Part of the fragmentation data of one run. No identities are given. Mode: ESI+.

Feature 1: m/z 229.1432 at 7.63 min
111.0767:5|129.0648:29|147.0573:41|193.1064:11|211.1175:100

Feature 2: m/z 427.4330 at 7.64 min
339.7014:97|357.4360:9|395.6914:100|413.4337:9

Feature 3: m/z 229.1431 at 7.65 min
111.1073:6|129.0880:33|141.1547:5|147.0619:38|193.1318:12|211.1356:100

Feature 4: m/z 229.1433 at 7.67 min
83.1166:4|111.1029:6|129.1148:31|141.1097:5|147.0773:41|193.1232:11|197.0386:4|211.1322:100

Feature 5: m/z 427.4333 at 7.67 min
340.1953:100|396.1963:100|413.4359:41

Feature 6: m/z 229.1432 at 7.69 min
111.1424:6|129.1165:34|141.1630:6|147.1292:42|193.1523:12|211.1381:100

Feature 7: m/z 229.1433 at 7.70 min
111.0641:6|129.0716:33|141.1433:5|147.0272:40|193.1005:13|211.0889:100

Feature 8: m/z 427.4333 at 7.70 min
339.7302:99|394.8082:17|395.7244:100|413.3807:10

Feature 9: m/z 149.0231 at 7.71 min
93.0990:4|107.1332:10|117.0026:17|119.0045:6|121.0414:100|131.0221:25

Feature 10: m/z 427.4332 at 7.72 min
339.7368:100|395.4265:82|396.1296:34|413.4204:9

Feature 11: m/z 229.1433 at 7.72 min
83.0801:4|88.1198:4|111.0520:6|129.0493:34|141.0972:4|147.0538:40|193.0878:11|211.0962:100

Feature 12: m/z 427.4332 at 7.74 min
339.6816:100|357.4331:9|395.2621:56|396.0012:59|413.4052:10

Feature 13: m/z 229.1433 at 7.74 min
111.0761:6|129.0800:32|141.1206:4|147.0474:37|193.1195:12|211.1535:100

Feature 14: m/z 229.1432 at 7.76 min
83.1122:4|111.0787:6|129.0521:34|141.0726:5|147.0813:40|193.1358:12|197.0244:5|211.1402:100

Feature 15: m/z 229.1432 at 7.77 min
111.0626:6|129.0871:31|141.1094:5|147.0733:37|193.0940:10|211.1431:100

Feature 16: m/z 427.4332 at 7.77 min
339.7035:96|357.4377:7|394.7805:14|395.7418:100|413.3924:9

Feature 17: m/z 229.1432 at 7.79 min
111.0520:6|129.0529:32|147.0542:38|193.0790:12|211.1231:100

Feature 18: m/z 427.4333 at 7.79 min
339.7222:98|394.7931:15|395.7356:100|413.4050:9

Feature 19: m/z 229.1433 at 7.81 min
111.0948:7|129.0780:33|147.0851:40|193.1245:11|197.1047:5|211.1319:100

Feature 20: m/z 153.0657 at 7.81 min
95.0904:8|107.1243:14|109.1204:8|111.1120:19|121.0592:8|125.0746:96|135.1163:66|136.0449:100

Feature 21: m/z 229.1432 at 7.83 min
111.0679:6|129.0982:30|141.1429:4|147.0863:40|193.1364:12|211.1337:100

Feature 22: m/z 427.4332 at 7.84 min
339.7046:100|395.3607:66|396.0330:56|413.4185:8

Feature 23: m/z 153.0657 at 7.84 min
95.0981:6|107.0598:10|109.1302:8|111.1100:13|121.0365:5|125.0804:66|135.0712:50|136.0413:100

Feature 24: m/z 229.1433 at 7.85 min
111.1065:6|129.1137:33|141.1291:5|147.0767:39|193.1498:11|197.0884:5|211.1339:100

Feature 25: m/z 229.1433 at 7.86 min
111.1397:6|129.1298:35|147.1090:40|193.1237:13|211.1898:100

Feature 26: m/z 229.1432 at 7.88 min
111.0676:5|129.0592:33|141.0780:4|147.0556:35|193.1233:12|211.1312:100

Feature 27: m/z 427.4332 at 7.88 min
340.1216:38|395.4000:100|396.1154:36|413.4406:12

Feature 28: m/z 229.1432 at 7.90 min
83.0976:4|111.0732:6|129.0678:34|141.0854:4|147.0573:41|193.1042:11|211.1087:100

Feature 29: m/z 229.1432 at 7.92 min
111.0676:6|129.0638:32|141.1208:4|147.0626:40|193.1122:10|211.1129:100

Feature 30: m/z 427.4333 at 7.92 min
340.1789:29|395.4834:100|396.1802:29|413.4927:13

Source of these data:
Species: Homo sapiens
Acquired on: LTQ Orbitrap Velos (Thermo Scientific)
Material: maternal plasma
Dataset: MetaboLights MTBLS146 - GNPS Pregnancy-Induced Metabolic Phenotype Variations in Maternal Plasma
